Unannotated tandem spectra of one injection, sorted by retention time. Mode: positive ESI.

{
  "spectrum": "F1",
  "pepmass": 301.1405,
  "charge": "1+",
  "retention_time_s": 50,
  "ms2": {"81.070": 3, "84.960": 14, "95.086": 5, "102.970": 4, "109.101": 4, "133.101": 3, "154.932": 3, "162.920": 5, "172.942": 6, "177.948": 5, "180.931": 3, "190.915": 13, "195.958": 7, "198.889": 3, "205.122": 3, "208.926": 7, "214.917": 7, "216.900": 2, "218.910": 64, "219.897": 42, "231.101": 3, "232.926": 3, "236.920": 45, "237.908": 54, "241.158": 3, "254.931": 7, "255.918": 4, "269.044": 100, "270.047": 16, "273.184": 3, "283.059": 56, "283.169": 8, "283.205": 3, "284.063": 10, "284.172": 3, "301.141": 14}
}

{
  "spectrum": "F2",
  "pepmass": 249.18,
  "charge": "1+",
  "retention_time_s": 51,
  "ms2": {"56.966": 2, "79.055": 3, "84.960": 11, "102.970": 2, "118.078": 19, "125.986": 6, "133.101": 5, "145.017": 6, "150.067": 13, "160.124": 9, "161.096": 100, "162.099": 10, "163.027": 6, "166.959": 3, "176.119": 7, "179.990": 4, "184.969": 16, "189.090": 2, "191.059": 3, "202.980": 3, "203.106": 4, "231.101": 5, "249.184": 3}
}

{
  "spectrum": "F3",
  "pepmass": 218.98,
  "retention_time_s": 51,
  "ms2": {"56.965": 2, "84.960": 4, "89.060": 3, "103.007": 3, "129.022": 3, "131.001": 4, "134.005": 3, "136.931": 21, "141.030": 2, "141.958": 3, "147.032": 14, "148.020": 4, "149.012": 2, "154.941": 100, "157.025": 2, "161.012": 2, "162.036": 3, "165.043": 3, "172.952": 82, "173.048": 11, "177.007": 3, "177.957": 8, "190.962": 8, "191.059": 29, "195.968": 6, "209.069": 2}
}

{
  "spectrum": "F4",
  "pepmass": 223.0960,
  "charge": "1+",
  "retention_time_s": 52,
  "ms2": {"84.960": 2, "113.964": 9, "137.964": 2, "141.958": 10, "149.023": 100, "150.026": 6, "177.054": 13, "182.902": 2}
}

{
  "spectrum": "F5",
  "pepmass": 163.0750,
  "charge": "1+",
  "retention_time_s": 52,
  "ms2": {"57.071": 5, "82.014": 66, "84.960": 10, "89.060": 11, "100.025": 100, "102.970": 3, "105.034": 23, "107.070": 2, "118.035": 7, "119.054": 4, "121.958": 4, "123.040": 11, "145.017": 2, "145.064": 2, "163.075": 14}
}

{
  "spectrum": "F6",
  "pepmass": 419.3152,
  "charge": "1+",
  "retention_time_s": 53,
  "ms2": {"57.071": 18, "71.086": 34, "85.102": 16, "95.086": 2, "108.044": 11, "149.023": 100, "150.026": 5, "186.922": 2, "214.917": 23, "232.927": 16, "250.938": 2, "295.194": 3, "313.204": 3}
}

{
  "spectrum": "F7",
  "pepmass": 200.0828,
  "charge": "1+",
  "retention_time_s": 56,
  "ms2": {"55.935": 6, "69.070": 33, "70.074": 2, "70.958": 4, "74.097": 13, "76.928": 5, "81.070": 3, "83.086": 3, "84.960": 3, "88.969": 6, "89.940": 2, "90.948": 2, "95.086": 3, "96.961": 33, "100.076": 4, "105.034": 3, "106.992": 3, "107.951": 13, "111.117": 18, "112.120": 2, "113.964": 3, "114.972": 21, "117.935": 6, "117.954": 5, "117.959": 3, "124.967": 3, "128.951": 100, "130.966": 2, "135.945": 36, "137.964": 5, "141.958": 2, "146.961": 7, "153.955": 3, "155.974": 2, "158.961": 37, "159.945": 3}
}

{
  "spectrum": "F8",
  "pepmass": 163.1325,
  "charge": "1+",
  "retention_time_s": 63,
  "ms2": {"57.071": 5, "82.014": 68, "84.960": 3, "89.060": 12, "100.024": 100, "105.034": 27, "118.035": 7, "119.054": 3, "121.958": 4, "123.040": 10, "145.064": 3}
}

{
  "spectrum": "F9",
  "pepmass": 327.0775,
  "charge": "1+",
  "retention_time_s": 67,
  "ms2": {"69.070": 1, "84.960": 3, "95.049": 2, "95.086": 1, "98.984": 23, "102.970": 1, "152.062": 2, "153.070": 8, "171.080": 2, "174.992": 1, "181.034": 2, "186.922": 1, "193.054": 2, "199.045": 1, "204.888": 17, "214.918": 2, "222.899": 22, "222.991": 2, "228.093": 3, "229.101": 3, "232.927": 1, "233.036": 16, "234.039": 1, "235.912": 1, "240.908": 6, "244.911": 1, "245.915": 1, "251.046": 6, "258.929": 1, "260.112": 3, "262.922": 3, "278.123": 2, "309.067": 1, "327.077": 100}
}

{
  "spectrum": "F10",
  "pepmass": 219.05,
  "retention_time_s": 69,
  "ms2": {"56.965": 2, "84.960": 2, "89.060": 3, "103.007": 2, "129.022": 2, "131.001": 2, "136.931": 23, "141.958": 3, "147.033": 10, "148.020": 3, "154.941": 100, "157.025": 2, "161.012": 2, "162.036": 2, "163.947": 2, "172.952": 81, "173.048": 8, "177.007": 2, "177.957": 9, "190.962": 7, "191.059": 23, "195.968": 6, "219.053": 5}
}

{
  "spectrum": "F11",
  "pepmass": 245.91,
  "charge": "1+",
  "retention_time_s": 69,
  "ms2": {"56.965": 17, "57.071": 7, "69.070": 14, "81.070": 10, "84.960": 36, "97.992": 22, "102.970": 10, "122.874": 17, "122.986": 11, "124.087": 100, "140.997": 43, "145.016": 10, "159.007": 35, "163.027": 8, "164.013": 13, "164.945": 10, "179.990": 12, "180.991": 15, "181.978": 13, "181.987": 41, "182.023": 11, "182.065": 7, "182.955": 19, "186.922": 8, "203.920": 15, "204.050": 7, "204.062": 9, "205.074": 9, "205.919": 9, "219.090": 7, "221.930": 39, "222.931": 14, "222.967": 8, "223.928": 9, "227.142": 8, "233.069": 8}
}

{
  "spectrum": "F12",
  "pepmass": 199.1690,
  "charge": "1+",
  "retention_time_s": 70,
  "ms2": {"55.935": 5, "69.070": 43, "70.958": 4, "74.097": 19, "74.931": 7, "76.928": 25, "81.070": 2, "83.086": 3, "84.960": 3, "88.969": 4, "89.940": 2, "96.961": 34, "100.076": 5, "106.992": 10, "107.086": 2, "107.951": 13, "111.117": 24, "114.972": 21, "115.957": 4, "116.986": 2, "117.935": 7, "117.954": 26, "121.101": 2, "124.967": 2, "125.002": 2, "128.951": 100, "133.968": 4, "135.945": 36, "135.965": 25, "146.961": 7, "153.956": 3, "153.975": 3, "158.002": 9, "158.154": 2, "158.961": 39, "176.972": 2}
}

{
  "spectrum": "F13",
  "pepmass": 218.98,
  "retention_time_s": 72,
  "ms2": {"56.965": 2, "84.960": 3, "89.060": 4, "103.007": 2, "128.951": 2, "129.022": 3, "131.001": 3, "135.926": 3, "136.931": 26, "141.958": 3, "147.032": 11, "148.020": 3, "149.012": 3, "153.936": 2, "154.941": 100, "157.025": 2, "162.036": 3, "163.946": 3, "172.952": 80, "173.048": 8, "177.007": 2, "177.957": 9, "190.962": 8, "191.059": 21, "195.967": 6}
}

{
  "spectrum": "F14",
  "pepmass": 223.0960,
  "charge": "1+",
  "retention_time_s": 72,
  "ms2": {"84.960": 2, "99.971": 2, "113.964": 11, "117.981": 2, "137.964": 2, "141.958": 14, "149.023": 100, "150.026": 6, "159.969": 3, "177.054": 14}
}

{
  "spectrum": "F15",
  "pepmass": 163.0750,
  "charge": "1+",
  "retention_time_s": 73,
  "ms2": {"57.071": 5, "82.014": 68, "83.086": 2, "84.960": 14, "89.060": 15, "100.025": 100, "102.970": 4, "105.034": 32, "107.070": 3, "118.035": 7, "119.054": 4, "121.958": 4, "123.040": 11, "125.986": 2, "145.017": 3, "145.064": 3, "163.075": 20}
}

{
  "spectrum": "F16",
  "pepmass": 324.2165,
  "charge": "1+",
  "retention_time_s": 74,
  "ms2": {"57.071": 12, "69.070": 5, "74.097": 12, "81.070": 6, "83.086": 8, "84.081": 8, "84.960": 20, "95.086": 4, "97.101": 2, "102.092": 13, "102.970": 5, "109.101": 4, "149.023": 100, "150.026": 6, "151.075": 2, "188.955": 4, "198.890": 8, "214.917": 13, "215.095": 11, "216.900": 16, "218.948": 6, "232.927": 8, "233.105": 10, "240.927": 5, "242.879": 6, "258.937": 2, "260.890": 9, "260.925": 2, "284.294": 2}
}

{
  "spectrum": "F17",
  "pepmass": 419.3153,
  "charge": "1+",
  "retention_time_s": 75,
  "ms2": {"57.071": 20, "71.086": 36, "84.960": 3, "85.102": 19, "108.045": 6, "149.023": 100, "150.026": 5, "214.917": 20, "232.928": 16, "250.938": 4, "313.204": 3}
}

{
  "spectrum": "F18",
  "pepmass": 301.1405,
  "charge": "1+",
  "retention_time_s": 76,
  "ms2": {"69.071": 3, "84.960": 11, "95.086": 4, "102.970": 3, "154.932": 3, "154.941": 4, "162.920": 4, "172.943": 7, "177.948": 6, "190.915": 13, "190.952": 2, "195.959": 11, "196.893": 4, "208.926": 7, "213.969": 3, "214.903": 4, "214.917": 3, "218.910": 55, "218.939": 3, "218.948": 3, "219.897": 40, "236.921": 34, "236.939": 9, "236.950": 4, "237.908": 44, "254.931": 5, "254.952": 6, "255.174": 3, "255.918": 3, "269.044": 100, "270.047": 13, "273.184": 2, "283.060": 48, "283.169": 7, "284.063": 7, "301.141": 10}
}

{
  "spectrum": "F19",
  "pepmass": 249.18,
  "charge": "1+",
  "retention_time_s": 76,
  "ms2": {"56.965": 2, "79.055": 2, "84.960": 16, "97.992": 2, "102.970": 5, "118.078": 22, "125.986": 10, "133.065": 3, "133.101": 4, "143.997": 3, "145.017": 8, "150.067": 11, "156.974": 3, "160.124": 8, "161.096": 100, "162.099": 11, "163.027": 6, "166.959": 7, "167.012": 2, "173.048": 3, "176.119": 7, "179.990": 7, "184.969": 32, "185.048": 2, "185.970": 2, "189.090": 3, "191.059": 5, "202.980": 8, "203.106": 5, "231.101": 4, "249.184": 3}
}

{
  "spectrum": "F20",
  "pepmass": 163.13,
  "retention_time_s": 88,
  "ms2": {"57.071": 4, "82.014": 68, "83.086": 2, "89.060": 12, "100.025": 100, "105.034": 24, "107.070": 2, "118.035": 6, "119.054": 4, "121.958": 3, "123.040": 11, "145.065": 2}
}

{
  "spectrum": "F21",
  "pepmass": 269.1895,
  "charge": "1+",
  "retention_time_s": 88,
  "ms2": {"57.071": 2, "69.071": 2, "71.086": 1, "81.070": 3, "83.086": 2, "84.960": 4, "95.086": 4, "97.101": 2, "102.970": 1, "107.086": 1, "109.101": 3, "121.101": 2, "123.117": 1, "145.065": 2, "154.941": 1, "157.065": 7, "158.927": 2, "158.934": 1, "171.080": 4, "185.096": 3, "186.922": 10, "189.127": 2, "199.111": 39, "200.115": 6, "204.934": 3, "213.127": 11, "214.131": 2, "215.143": 3, "227.143": 8, "228.147": 1, "228.232": 15, "228.978": 2, "229.074": 1, "229.235": 1, "241.159": 3, "269.189": 100}
}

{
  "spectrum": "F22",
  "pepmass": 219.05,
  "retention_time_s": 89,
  "ms2": {"89.060": 3, "136.931": 26, "147.033": 7, "154.941": 100, "162.036": 2, "163.947": 4, "172.952": 79, "173.048": 6, "177.957": 8, "178.002": 2, "190.962": 7, "191.059": 15, "195.968": 5, "219.054": 4}
}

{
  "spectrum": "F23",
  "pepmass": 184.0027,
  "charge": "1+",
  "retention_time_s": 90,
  "ms2": {"60.958": 4, "84.960": 100, "98.984": 5, "101.950": 13, "101.984": 2, "102.970": 23, "113.964": 26, "117.980": 3, "119.960": 15, "119.988": 4, "120.981": 5, "125.986": 38, "137.971": 8, "141.958": 7, "142.976": 3, "143.997": 12, "160.987": 2}
}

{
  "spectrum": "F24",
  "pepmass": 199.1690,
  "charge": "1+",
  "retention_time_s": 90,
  "ms2": {"55.935": 5, "69.070": 38, "70.958": 4, "74.097": 17, "74.931": 2, "76.928": 8, "81.070": 2, "83.086": 3, "84.960": 2, "88.969": 6, "89.940": 2, "90.948": 2, "96.961": 34, "100.076": 5, "106.992": 13, "107.951": 13, "111.117": 23, "114.972": 22, "117.935": 6, "117.954": 8, "117.959": 3, "124.967": 2, "125.002": 3, "128.951": 100, "130.966": 3, "135.945": 35, "135.965": 7, "146.961": 7, "153.956": 2, "158.003": 11, "158.961": 40, "176.972": 3}
}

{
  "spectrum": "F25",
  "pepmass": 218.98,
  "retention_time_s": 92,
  "ms2": {"56.965": 2, "89.060": 3, "131.001": 2, "133.017": 2, "136.931": 25, "147.033": 7, "148.020": 2, "149.012": 2, "154.941": 100, "163.946": 3, "172.952": 82, "173.048": 6, "177.007": 2, "177.957": 9, "178.002": 3, "190.962": 8, "191.059": 13, "195.967": 6}
}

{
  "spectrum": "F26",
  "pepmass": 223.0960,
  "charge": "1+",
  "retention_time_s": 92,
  "ms2": {"113.964": 11, "137.964": 2, "141.958": 13, "149.023": 100, "150.026": 7, "154.941": 2, "159.969": 3, "177.054": 13}
}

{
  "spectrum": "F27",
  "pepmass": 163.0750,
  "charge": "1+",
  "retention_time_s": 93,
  "ms2": {"57.071": 5, "82.014": 68, "83.086": 2, "84.960": 9, "89.060": 13, "100.025": 100, "102.970": 2, "105.034": 28, "107.070": 2, "118.035": 6, "119.054": 4, "121.958": 4, "123.040": 11, "145.017": 2, "145.064": 3, "163.075": 18}
}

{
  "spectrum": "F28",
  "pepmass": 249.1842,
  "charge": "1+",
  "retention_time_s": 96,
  "ms2": {"59.050": 2, "84.960": 13, "102.970": 3, "118.078": 22, "125.986": 9, "133.065": 3, "133.101": 4, "143.997": 3, "145.017": 9, "150.067": 13, "156.974": 4, "160.124": 10, "161.096": 100, "161.980": 2, "162.099": 12, "163.027": 9, "166.943": 2, "166.959": 8, "176.119": 8, "179.990": 10, "184.969": 37, "185.970": 4, "189.091": 4, "191.059": 3, "202.980": 8, "203.106": 5, "208.012": 4, "208.954": 2, "231.101": 4, "249.185": 3}
}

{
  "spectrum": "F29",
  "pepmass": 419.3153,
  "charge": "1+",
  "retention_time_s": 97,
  "ms2": {"57.071": 19, "71.086": 34, "84.960": 2, "85.102": 20, "108.044": 3, "149.023": 100, "150.026": 6, "214.917": 11, "232.928": 8, "263.043": 3}
}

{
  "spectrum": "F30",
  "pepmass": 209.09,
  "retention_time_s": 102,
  "ms2": {"84.960": 100, "85.963": 4, "102.970": 28, "120.981": 6, "125.986": 39, "126.989": 6, "126.999": 5, "143.996": 9, "145.009": 18}
}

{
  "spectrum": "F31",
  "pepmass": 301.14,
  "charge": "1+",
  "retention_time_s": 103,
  "ms2": {"81.070": 5, "84.960": 10, "95.086": 4, "154.932": 3, "154.941": 5, "162.921": 3, "172.942": 6, "172.952": 4, "177.948": 3, "190.915": 9, "195.959": 9, "208.926": 5, "218.910": 40, "218.939": 3, "219.897": 46, "220.049": 8, "231.101": 3, "236.921": 29, "236.940": 19, "236.950": 3, "237.908": 54, "237.941": 3, "238.059": 5, "254.931": 5, "254.951": 8, "255.174": 3, "255.918": 3, "269.044": 100, "270.047": 14, "273.185": 4, "283.059": 41, "283.169": 7, "283.205": 3, "284.064": 6, "301.141": 12}
}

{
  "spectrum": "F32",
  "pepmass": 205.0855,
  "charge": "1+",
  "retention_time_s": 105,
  "ms2": {"56.965": 2, "57.071": 7, "84.960": 3, "87.044": 3, "128.951": 5, "140.997": 3, "145.017": 3, "145.929": 2, "149.023": 100, "150.026": 7, "163.027": 3, "163.940": 10, "181.988": 2}
}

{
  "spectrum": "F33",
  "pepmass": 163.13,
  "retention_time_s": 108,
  "ms2": {"57.071": 5, "82.014": 66, "83.086": 2, "89.060": 12, "100.025": 100, "105.034": 29, "107.070": 2, "118.035": 7, "119.054": 4, "121.958": 3, "123.040": 11, "145.064": 2}
}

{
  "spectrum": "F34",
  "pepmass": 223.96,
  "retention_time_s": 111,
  "ms2": {"84.960": 2, "101.950": 31, "113.964": 16, "119.960": 31, "137.964": 3, "137.971": 19, "141.958": 18, "142.976": 33, "149.023": 100, "150.026": 12, "154.941": 2, "159.969": 3, "160.986": 20, "177.054": 12, "178.057": 2}
}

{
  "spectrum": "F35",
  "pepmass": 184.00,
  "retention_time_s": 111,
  "ms2": {"60.958": 3, "72.938": 2, "84.960": 100, "98.984": 5, "99.969": 2, "101.950": 7, "102.970": 31, "105.034": 2, "113.964": 32, "117.980": 3, "119.960": 10, "119.988": 3, "120.981": 7, "125.986": 41, "131.974": 2, "137.971": 5, "141.958": 9, "143.997": 12}
}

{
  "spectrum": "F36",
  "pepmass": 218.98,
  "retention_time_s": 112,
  "ms2": {"89.060": 4, "131.001": 2, "136.931": 23, "147.032": 6, "148.020": 2, "149.012": 2, "154.941": 100, "163.947": 4, "172.952": 84, "173.048": 5, "177.957": 8, "190.962": 9, "191.059": 13, "195.968": 6}
}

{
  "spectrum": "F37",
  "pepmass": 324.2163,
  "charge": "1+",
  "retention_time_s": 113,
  "ms2": {"57.071": 11, "69.070": 4, "74.097": 7, "81.070": 4, "83.086": 4, "84.960": 12, "95.086": 4, "102.092": 4, "102.971": 4, "149.023": 100, "150.026": 7, "188.955": 4, "198.889": 6, "214.917": 9, "215.095": 8, "216.900": 6, "224.896": 3, "232.928": 6, "233.105": 6, "233.901": 3, "242.879": 3, "260.890": 5, "260.926": 5, "301.897": 3}
}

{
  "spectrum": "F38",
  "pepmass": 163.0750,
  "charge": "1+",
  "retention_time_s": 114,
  "ms2": {"57.071": 7, "82.014": 69, "83.086": 3, "84.960": 11, "89.060": 16, "100.025": 100, "102.970": 3, "105.034": 35, "106.037": 2, "107.070": 3, "110.049": 2, "118.035": 7, "119.054": 4, "121.958": 4, "123.040": 10, "145.017": 2, "145.064": 3, "163.075": 20}
}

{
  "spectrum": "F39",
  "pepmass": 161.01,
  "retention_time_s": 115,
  "ms2": {"56.965": 4, "60.958": 5, "84.960": 100, "100.991": 5, "101.060": 2, "101.950": 4, "102.970": 34, "113.964": 7, "117.070": 7, "119.002": 6, "119.960": 6, "119.988": 3, "120.981": 8, "125.986": 22, "133.064": 13, "137.971": 4, "142.017": 5, "143.996": 7}
}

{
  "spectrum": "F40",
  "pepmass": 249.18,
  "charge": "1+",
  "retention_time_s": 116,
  "ms2": {"79.055": 2, "84.960": 12, "102.970": 3, "118.078": 19, "125.986": 7, "133.064": 2, "133.101": 5, "145.017": 6, "150.067": 12, "156.974": 4, "160.124": 9, "161.096": 100, "161.980": 2, "162.099": 9, "163.027": 5, "166.959": 6, "176.119": 8, "179.990": 9, "184.969": 39, "185.970": 4, "189.091": 2, "202.980": 9, "203.106": 6, "208.943": 2, "208.954": 2, "231.101": 6}
}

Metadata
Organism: Aspergillus wentii
Mass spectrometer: Q Exactive
Project: FAC-MS A terreus
Keywords: FAC-MS
